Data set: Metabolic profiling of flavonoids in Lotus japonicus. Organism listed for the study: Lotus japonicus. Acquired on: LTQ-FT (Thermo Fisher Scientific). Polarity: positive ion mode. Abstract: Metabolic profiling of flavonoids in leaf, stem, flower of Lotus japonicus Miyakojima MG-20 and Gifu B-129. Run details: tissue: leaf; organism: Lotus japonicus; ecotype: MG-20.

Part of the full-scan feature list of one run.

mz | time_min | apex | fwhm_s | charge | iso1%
569.228 | 6.72 | 9.3e3 | 5 | - | -
763.147 | 6.72 | 8.4e3 | 6 | - | -
895.339 | 6.74 | 9.5e3 | 10 | - | -
307.100 | 6.74 | 9.1e3 | 7 | - | -
235.180 | 6.75 | 1.1e4 | 25 | - | -
271.188 | 6.75 | 7.0e3 | 27 | - | -
746.327 | 6.77 | 1.1e4 | 17 | 1 | 38
1139.649 | 6.79 | 1.8e4 | 17 | 1 | 68
309.997 | 6.79 | 1.1e4 | 7 | - | -
593.192 | 6.82 | 1.1e4 | 9 | 1 | 27
610.218 | 6.84 | 1.5e4 | 8 | 1 | 22
249.206 | 6.84 | 1.2e4 | 15 | - | -
615.174 | 6.84 | 9.6e3 | 9 | - | -
631.148 | 6.86 | 9.1e3 | 10 | - | -
819.985 | 6.86 | 7.0e3 | 21 | - | -
320.145 | 6.88 | 7.7e3 | 5 | - | -
571.234 | 6.93 | 9.2e3 | 7 | 1 | 13
335.064 | 6.95 | 1.1e4 | 6 | - | -
1027.381 | 6.95 | 9.7e3 | 11 | 1 | 50
309.997 | 6.95 | 9.4e3 | 4 | - | -
307.149 | 7.00 | 7.5e3 | 5 | - | -
585.028 | 7.00 | 6.1e3 | 10 | - | -
817.988 | 7.04 | 1.3e4 | 25 | - | -
490.177 | 7.05 | 7.0e3 | 9 | - | -
818.981 | 7.07 | 2.3e4 | 24 | - | -
473.081 | 7.07 | 1.0e4 | 6 | 1 | 19
820.978 | 7.07 | 7.8e3 | 19 | 1 | 39
571.048 | 7.07 | 6.8e3 | 5 | - | -
1043.376 | 7.07 | 6.2e3 | 15 | 1 | 40
812.989 | 7.09 | 2.0e4 | 22 | 1 | 29
489.053 | 7.09 | 1.3e4 | 5 | - | -
459.102 | 7.09 | 8.5e3 | 5 | - | -
557.069 | 7.09 | 7.4e3 | 4 | - | -
1118.721 | 7.09 | 6.7e3 | 41 | - | -
308.000 | 7.13 | 1.8e4 | 30 | 1 | 10
805.221 | 7.13 | 1.6e4 | 6 | - | -
821.195 | 7.13 | 1.5e4 | 4 | - | -
445.192 | 7.14 | 2.3e4 | 5 | - | -
425.176 | 7.14 | 1.9e4 | 5 | - | -
628.255 | 7.14 | 1.1e4 | 5 | - | -
881.323 | 7.14 | 6.6e3 | 4 | - | -
330.139 | 7.14 | 6.1e3 | 6 | - | -
441.111 | 7.16 | 2.5e4 | 4 | - | -
332.058 | 7.16 | 2.1e4 | 5 | 2 | 51
459.208 | 7.16 | 1.5e4 | 5 | - | -
424.181 | 7.16 | 1.2e4 | 4 | - | -
683.142 | 7.16 | 1.0e4 | 6 | - | -
624.234 | 7.16 | 9.9e3 | 6 | - | -
332.055 | 7.16 | 9.7e3 | 5 | - | -
256.081 | 7.16 | 6.4e3 | 4 | - | -
662.213 | 7.17 | 2.5e4 | 6 | 1 | 31
367.134 | 7.17 | 2.1e4 | 4 | - | -
512.118 | 7.17 | 1.6e4 | 4 | - | -
228.134 | 7.17 | 8.2e3 | 4 | - | -
358.074 | 7.17 | 7.1e3 | 5 | - | -
378.114 | 7.17 | 6.6e3 | 5 | - | -
667.168 | 7.19 | 1.7e4 | 7 | - | -
345.079 | 7.19 | 1.2e4 | 7 | - | -
361.053 | 7.19 | 1.2e4 | 5 | - | -
554.208 | 7.19 | 9.0e3 | 6 | - | -
376.038 | 7.20 | 2.2e4 | 4 | - | -
378.035 | 7.22 | 1.9e4 | 17 | - | -
309.997 | 7.23 | 1.3e4 | 9 | - | -
249.206 | 7.23 | 1.2e4 | 21 | - | -
380.032 | 7.25 | 7.4e3 | 158 | - | -
276.108 | 7.27 | 2.4e4 | 10 | 1 | 16
338.101 | 7.27 | 1.3e4 | 9 | - | -
235.180 | 7.30 | 1.4e4 | 9 | - | -
308.000 | 7.34 | 1.1e4 | 7 | - | -
271.188 | 7.34 | 8.0e3 | 6 | 1 | 19
249.206 | 7.37 | 1.6e4 | 17 | 1 | 13
366.285 | 7.44 | 1.0e4 | 19 | - | -
304.640 | 7.44 | 6.3e3 | 30 | 2 | 36
820.978 | 7.46 | 1.7e4 | 57 | 1 | 37
819.985 | 7.46 | 1.4e4 | 60 | 1 | 13
407.494 | 7.46 | 6.5e3 | 57 | 2 | 32
276.108 | 7.51 | 8.9e3 | 9 | - | -
376.038 | 7.55 | 2.2e4 | 34 | - | -
309.997 | 7.57 | 1.3e4 | 39 | 1 | 17
378.035 | 7.59 | 2.0e4 | 17 | - | -
235.180 | 7.66 | 2.2e4 | 57 | - | -
308.000 | 7.66 | 1.6e4 | 18 | - | -
378.035 | 7.75 | 2.0e4 | 60 | - | -
249.206 | 7.75 | 1.4e4 | 12 | - | -
308.000 | 7.78 | 1.4e4 | 9 | - | -
304.640 | 7.78 | 6.6e3 | 69 | - | -
1118.720 | 7.86 | 8.6e3 | 200 | 1 | 61
674.130 | 7.88 | 1.9e4 | 65 | - | -
672.132 | 7.88 | 1.5e4 | 67 | - | -
308.000 | 7.93 | 1.2e4 | 12 | - | -
309.997 | 8.06 | 1.2e4 | 14 | 1 | 12
676.127 | 8.06 | 1.0e4 | 67 | 1 | 33
675.133 | 8.11 | 6.6e3 | 44 | - | -
309.997 | 8.23 | 1.1e4 | 15 | 1 | 11
235.180 | 8.50 | 1.3e4 | 20 | 1 | 16
249.206 | 8.50 | 1.2e4 | 26 | - | -
376.038 | 8.52 | 1.6e4 | 22 | - | -
309.997 | 8.58 | 1.1e4 | 38 | - | -
376.038 | 8.71 | 1.5e4 | 6 | - | -
249.206 | 8.75 | 1.1e4 | 10 | - | -
308.000 | 8.85 | 9.4e3 | 7 | - | -
376.038 | 8.91 | 1.4e4 | 15 | - | -
378.035 | 8.93 | 1.5e4 | 24 | 1 | 19
235.180 | 8.93 | 1.1e4 | 20 | - | -
249.206 | 8.93 | 1.1e4 | 17 | - | -
235.180 | 9.08 | 1.1e4 | 18 | 1 | 14
308.000 | 9.16 | 1.0e4 | 21 | - | -
309.997 | 9.16 | 1.0e4 | 13 | - | -
249.206 | 9.20 | 1.2e4 | 32 | 1 | 14
271.188 | 9.22 | 6.2e3 | 23 | - | -
378.035 | 9.30 | 1.7e4 | 43 | - | -
376.038 | 9.32 | 1.4e4 | 11 | - | -
271.188 | 9.37 | 7.1e3 | 6 | - | -
309.997 | 9.39 | 1.1e4 | 6 | - | -
308.000 | 9.41 | 1.1e4 | 49 | - | -
235.180 | 9.45 | 9.9e3 | 24 | 1 | 20
309.997 | 9.47 | 1.0e4 | 25 | - | -
376.038 | 9.51 | 1.4e4 | 50 | - | -
271.188 | 9.63 | 8.1e3 | 16 | 1 | 21
271.188 | 9.73 | 9.7e3 | 14 | - | -
816.984 | 9.83 | 6.3e3 | 41 | - | -
378.035 | 9.87 | 1.2e4 | 5 | - | -
814.987 | 9.91 | 6.5e3 | 41 | - | -
271.188 | 9.97 | 9.7e3 | 12 | - | -
309.997 | 10.05 | 8.7e3 | 8 | - | -
308.000 | 10.13 | 9.8e3 | 10 | - | -
262.128 | 10.15 | 1.4e4 | 5 | - | -
338.101 | 10.15 | 9.6e3 | 3 | - | -
1139.649 | 10.19 | 1.0e4 | 34 | 1 | 63
309.997 | 10.19 | 9.3e3 | 6 | - | -
376.038 | 10.25 | 1.3e4 | 5 | - | -
249.206 | 10.25 | 1.2e4 | 42 | - | -
235.180 | 10.25 | 1.0e4 | 25 | 1 | 16
271.188 | 10.27 | 8.7e3 | 12 | - | -
308.000 | 10.29 | 1.0e4 | 8 | - | -
249.206 | 10.41 | 1.0e4 | 9 | 1 | 17
271.188 | 10.43 | 9.1e3 | 26 | - | -
308.000 | 10.45 | 1.0e4 | 6 | - | -
249.206 | 10.47 | 1.0e4 | 7 | 1 | 17
664.116 | 10.49 | 1.8e4 | 13 | 1 | 19
376.038 | 10.53 | 1.4e4 | 18 | 1 | 19
818.981 | 10.74 | 1.4e4 | 12 | - | -
817.988 | 10.74 | 7.4e3 | 14 | - | -
814.987 | 10.76 | 2.3e4 | 14 | 1 | 33
812.990 | 10.78 | 9.5e3 | 13 | 1 | 35
308.000 | 10.79 | 1.3e4 | 25 | - | -
235.180 | 10.79 | 1.2e4 | 40 | 1 | 21
309.997 | 10.81 | 1.3e4 | 42 | - | -
308.021 | 10.85 | 1.6e4 | 7 | - | -
376.038 | 10.86 | 1.6e4 | 30 | - | -
540.946 | 10.86 | 1.6e4 | 28 | - | -
385.061 | 10.93 | 7.8e3 | 20 | - | -
308.021 | 10.95 | 1.6e4 | 8 | 2 | 22
309.997 | 10.97 | 1.3e4 | 4 | - | -
215.016 | 11.00 | 1.2e4 | 12 | - | -
210.061 | 11.02 | 1.3e4 | 18 | - | -
308.000 | 11.02 | 1.2e4 | 9 | - | -
308.000 | 11.07 | 1.2e4 | 4 | 1 | 12
541.281 | 11.07 | 7.2e3 | 22 | - | -
540.612 | 11.09 | 2.1e4 | 29 | - | -
500.048 | 11.09 | 7.0e3 | 28 | - | -
404.034 | 11.11 | 1.9e4 | 29 | - | -
639.001 | 11.11 | 6.1e3 | 15 | - | -
215.016 | 11.14 | 1.1e4 | 9 | - | -
1103.700 | 11.14 | 8.3e3 | 36 | - | -
308.021 | 11.17 | 2.0e4 | 22 | - | -
210.061 | 11.17 | 9.5e3 | 9 | - | -
249.206 | 11.17 | 8.3e3 | 7 | - | -
235.180 | 11.19 | 1.1e4 | 6 | 1 | 21
308.000 | 11.23 | 1.2e4 | 12 | - | -
409.019 | 11.28 | 2.3e4 | 43 | 1 | 17
309.997 | 11.31 | 1.4e4 | 18 | - | -
249.206 | 11.31 | 9.9e3 | 7 | - | -
423.008 | 11.35 | 7.6e3 | 35 | - | -
439.984 | 11.37 | 7.8e3 | 66 | - | -
309.997 | 11.42 | 1.1e4 | 7 | - | -
818.981 | 11.44 | 1.6e4 | 24 | 1 | 34
249.206 | 11.44 | 1.0e4 | 4 | - | -
817.988 | 11.44 | 9.9e3 | 22 | - | -
812.989 | 11.46 | 1.2e4 | 26 | - | -
308.000 | 11.51 | 1.3e4 | 14 | 1 | 14
615.022 | 11.51 | 6.5e3 | 52 | - | -
309.997 | 11.53 | 1.4e4 | 24 | - | -
631.007 | 11.55 | 1.7e4 | 25 | - | -
235.180 | 11.55 | 1.3e4 | 25 | - | -
448.971 | 11.55 | 1.2e4 | 69 | - | -
249.206 | 11.55 | 8.6e3 | 6 | - | -
500.048 | 11.56 | 7.4e3 | 11 | - | -
404.034 | 11.62 | 1.8e4 | 21 | 2 | 32
376.038 | 11.62 | 1.7e4 | 34 | - | -
446.974 | 11.64 | 2.1e4 | 69 | 1 | 13
380.032 | 11.64 | 6.8e3 | 86 | - | -
215.016 | 11.65 | 1.5e4 | 17 | - | -
308.021 | 11.67 | 2.0e4 | 13 | 2 | 19
210.061 | 11.67 | 1.1e4 | 10 | - | -
385.061 | 11.67 | 6.1e3 | 14 | - | -
378.035 | 11.69 | 1.8e4 | 370 | - | -
409.019 | 11.70 | 2.3e4 | 30 | - | -
381.132 | 11.70 | 6.4e3 | 12 | - | -
308.000 | 11.74 | 1.5e4 | 23 | 1 | 15
